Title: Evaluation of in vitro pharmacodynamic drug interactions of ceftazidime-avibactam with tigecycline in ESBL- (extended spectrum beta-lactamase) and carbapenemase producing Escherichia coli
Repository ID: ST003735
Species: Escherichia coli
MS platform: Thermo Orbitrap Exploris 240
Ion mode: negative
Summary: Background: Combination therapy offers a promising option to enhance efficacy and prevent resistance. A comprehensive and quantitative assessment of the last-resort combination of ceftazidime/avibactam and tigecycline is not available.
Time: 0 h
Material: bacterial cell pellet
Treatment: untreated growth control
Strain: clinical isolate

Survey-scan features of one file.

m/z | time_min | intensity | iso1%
315.0812 | 11.51 | 1.2e6 | 12
320.0980 | 11.51 | 8.6e5 | 5
102.0562 | 11.51 | 8.5e5 | -
133.0523 | 11.51 | 8.4e5 | -
150.0594 | 11.51 | 7.8e5 | -
187.9843 | 11.51 | 6.2e5 | -
250.9881 | 11.51 | 5.8e5 | -
168.0280 | 11.51 | 4.8e5 | 10
158.9393 | 11.51 | 4.6e5 | -
208.9763 | 11.51 | 4.3e5 | 6
337.0634 | 11.51 | 3.9e5 | -
191.0199 | 11.51 | 3.5e5 | 8
201.9815 | 11.51 | 3.4e5 | -
342.0801 | 11.51 | 2.6e5 | -
336.0721 | 11.51 | 2.4e5 | -
227.9608 | 11.51 | 2.2e5 | -
173.0447 | 11.51 | 1.9e5 | -
147.0431 | 11.51 | 1.7e5 | -
325.1148 | 11.51 | 1.6e5 | -
205.9949 | 11.51 | 1.4e5 | -
136.0438 | 11.52 | 1.3e6 | -
128.0356 | 11.52 | 1.1e6 | 5
106.0412 | 11.52 | 3.2e5 | -
250.0029 | 11.52 | 2.2e5 | -
353.0374 | 11.52 | 2.0e5 | -
228.0490 | 11.52 | 1.6e5 | -
358.0543 | 11.52 | 1.5e5 | -
152.0598 | 11.52 | 1.3e5 | -
83.0252 | 11.53 | 4.4e5 | -
98.0249 | 11.53 | 3.8e5 | -
245.1145 | 11.53 | 1.3e5 | 12
102.0383 | 11.53 | 1.2e5 | -
121.0297 | 11.54 | 1.7e5 | -
218.9424 | 11.54 | 1.6e5 | -
163.0403 | 11.56 | 4.6e5 | 9
181.0179 | 11.56 | 3.9e5 | -
305.0790 | 11.56 | 3.5e5 | -
91.0554 | 11.56 | 1.5e5 | -
181.0508 | 11.56 | 1.5e5 | -
310.0959 | 11.56 | 1.2e5 | -
135.0405 | 11.57 | 2.4e5 | -
304.9793 | 11.57 | 1.2e5 | -
173.0093 | 11.58 | 1.5e6 | 6
111.0089 | 11.58 | 1.5e5 | -
136.8918 | 11.59 | 7.8e5 | -
119.0171 | 11.59 | 2.9e5 | -
91.0506 | 11.59 | 2.7e5 | -
235.9691 | 11.59 | 2.4e5 | -
192.9116 | 11.59 | 1.3e5 | -
132.9004 | 11.59 | 1.3e5 | -
145.9827 | 11.59 | 1.2e5 | -
61.0182 | 11.60 | 2.0e6 | -
132.0304 | 11.60 | 5.7e5 | 5
295.0767 | 11.60 | 5.5e5 | -
195.9060 | 11.60 | 4.1e5 | 11
237.9531 | 11.60 | 1.1e5 | -
165.0195 | 11.61 | 3.9e5 | 10
135.8950 | 11.61 | 2.6e5 | -
167.0022 | 11.61 | 1.8e5 | -
311.0507 | 11.61 | 1.1e5 | -
134.8948 | 11.62 | 2.4e6 | -
236.9530 | 11.62 | 7.4e5 | -
61.0182 | 11.63 | 2.0e6 | -
136.8918 | 11.63 | 6.8e5 | -
197.0127 | 11.63 | 1.4e5 | -
221.0214 | 11.64 | 4.7e5 | -
251.9847 | 11.65 | 1.7e5 | -
73.0296 | 11.66 | 4.4e5 | -
287.1251 | 11.66 | 2.5e5 | 14
156.9910 | 11.67 | 4.4e5 | -
116.9287 | 11.68 | 7.6e5 | -
61.0182 | 11.69 | 2.0e6 | -
106.0412 | 11.70 | 2.6e5 | -
179.0383 | 11.70 | 1.6e5 | -
83.0252 | 11.71 | 4.1e5 | -
323.0289 | 11.72 | 1.9e6 | 9
231.0988 | 11.72 | 6.5e5 | 9
257.0781 | 11.74 | 1.6e6 | 11
156.9911 | 11.74 | 4.7e5 | -
166.0148 | 11.74 | 1.9e5 | 9
202.0723 | 11.74 | 1.6e5 | -
127.0015 | 11.76 | 3.0e5 | -
61.0182 | 11.77 | 1.9e6 | -
156.9911 | 11.77 | 4.3e5 | -
166.0148 | 11.77 | 1.9e5 | 9
117.0195 | 11.81 | 8.1e5 | -
172.9581 | 11.81 | 2.3e5 | -
83.0252 | 11.82 | 4.7e5 | -
106.0412 | 11.82 | 2.7e5 | -
73.0296 | 11.84 | 9.7e5 | -
127.0014 | 11.84 | 2.6e5 | 5
145.0508 | 11.85 | 6.5e5 | 7
156.9911 | 11.86 | 4.8e5 | -
160.0618 | 11.86 | 2.2e5 | -
146.9661 | 11.87 | 1.6e6 | -
174.0410 | 11.87 | 1.1e5 | -
61.0182 | 11.89 | 2.0e6 | -
221.0046 | 11.92 | 1.3e5 | -
146.9661 | 11.94 | 1.6e6 | -
61.0182 | 11.96 | 2.0e6 | -
300.9920 | 11.96 | 2.0e5 | -
99.0089 | 11.97 | 1.4e6 | 4
201.9971 | 11.97 | 1.2e6 | 4
294.9840 | 11.97 | 1.2e5 | -
257.0281 | 11.98 | 1.1e6 | 9
106.0412 | 11.98 | 4.4e5 | -
65.0146 | 11.98 | 2.7e5 | -
397.0372 | 11.98 | 1.5e5 | -
216.9448 | 12.00 | 1.1e6 | 5
273.0021 | 12.00 | 2.6e5 | 12
199.0227 | 12.00 | 1.6e5 | -
217.9449 | 12.00 | 1.6e5 | 21
316.9660 | 12.00 | 1.5e5 | 11
279.0100 | 12.01 | 2.2e5 | -
99.0089 | 12.02 | 1.4e6 | 4
171.0066 | 12.02 | 1.6e5 | -
401.0163 | 12.04 | 1.5e5 | 17
229.0120 | 12.05 | 1.4e5 | -
73.0296 | 12.07 | 1.4e6 | -
168.9910 | 12.08 | 1.4e5 | -
145.0144 | 12.09 | 1.7e6 | 5
101.0245 | 12.09 | 7.1e5 | 4
156.9911 | 12.09 | 4.5e5 | -
96.9697 | 12.09 | 2.2e5 | -
606.0745 | 12.10 | 1.6e6 | 19
73.0296 | 12.10 | 7.6e5 | -
158.9393 | 12.10 | 2.9e5 | -
628.0563 | 12.10 | 2.8e5 | 15
302.5338 | 12.10 | 2.1e5 | 22
161.0458 | 12.10 | 1.8e5 | -
235.9872 | 12.11 | 2.2e6 | 5
147.0301 | 12.11 | 1.2e5 | -
155.0020 | 12.12 | 5.8e5 | -
208.9348 | 12.12 | 2.6e5 | -
313.9312 | 12.12 | 1.4e5 | -
61.0182 | 12.13 | 1.9e6 | -
179.0384 | 12.13 | 1.7e5 | -
250.9818 | 12.13 | 1.4e5 | -
278.0007 | 12.13 | 1.4e5 | -
156.9911 | 12.14 | 4.6e5 | -
131.0352 | 12.16 | 2.6e5 | 5
146.9661 | 12.17 | 1.5e6 | -
243.0988 | 12.18 | 5.1e5 | 13
306.0499 | 12.18 | 4.6e5 | 10
134.8950 | 12.19 | 5.9e5 | -
61.0182 | 12.21 | 1.9e6 | -
146.9661 | 12.21 | 1.6e6 | -
60.0174 | 12.23 | 2.2e6 | -
196.9945 | 12.24 | 1.5e5 | -
83.0252 | 12.25 | 4.7e5 | -
172.9581 | 12.25 | 3.0e5 | -
106.0412 | 12.26 | 3.0e5 | -
247.0937 | 12.26 | 3.0e5 | 10
65.0146 | 12.26 | 2.3e5 | -
61.0182 | 12.29 | 1.8e6 | -
127.0015 | 12.29 | 2.4e5 | -
167.0022 | 12.30 | 1.3e5 | -
156.9911 | 12.31 | 4.4e5 | -
116.9287 | 12.33 | 5.6e5 | -
232.0077 | 12.35 | 1.3e5 | -
352.9975 | 12.35 | 1.2e5 | 15
562.0482 | 12.35 | 1.2e5 | 21
393.5422 | 12.36 | 2.5e5 | -
766.1077 | 12.36 | 1.6e5 | 24
61.0182 | 12.37 | 2.0e6 | -
383.0529 | 12.37 | 8.8e5 | -
606.0744 | 12.37 | 1.8e5 | 15
295.1026 | 12.37 | 1.4e5 | 11
273.1207 | 12.38 | 1.7e6 | 11
255.1101 | 12.38 | 3.4e5 | 10
61.0183 | 12.39 | 1.9e6 | -
233.0781 | 12.41 | 8.9e5 | 9
129.0195 | 12.41 | 5.3e5 | 6
165.0195 | 12.41 | 2.8e5 | -
160.0254 | 12.41 | 2.3e5 | -
78.9591 | 12.42 | 5.6e5 | -
272.8834 | 12.42 | 4.9e5 | -
195.9060 | 12.42 | 4.0e5 | 10
203.0563 | 12.42 | 3.8e5 | 10
246.9553 | 12.42 | 1.7e5 | -
192.9116 | 12.42 | 1.4e5 | -
184.9550 | 12.42 | 1.2e5 | -
182.9970 | 12.43 | 2.3e6 | 4
172.0254 | 12.43 | 5.9e5 | 7
106.0412 | 12.43 | 1.5e5 | -
61.0182 | 12.44 | 2.1e6 | -
274.8724 | 12.44 | 3.5e5 | -
222.0079 | 12.44 | 2.4e5 | -
227.1040 | 12.44 | 1.3e5 | -
245.1145 | 12.45 | 4.1e5 | 10
178.8845 | 12.46 | 8.7e5 | -
178.9729 | 12.46 | 2.3e5 | -
198.8934 | 12.46 | 2.0e5 | -
224.0236 | 12.46 | 2.0e5 | -
197.8952 | 12.48 | 1.0e6 | 11
194.9007 | 12.48 | 4.5e5 | -
216.9814 | 12.48 | 1.7e5 | -
278.9498 | 12.48 | 1.4e5 | -
229.0120 | 12.48 | 1.4e5 | -
188.9535 | 12.49 | 1.9e6 | 2
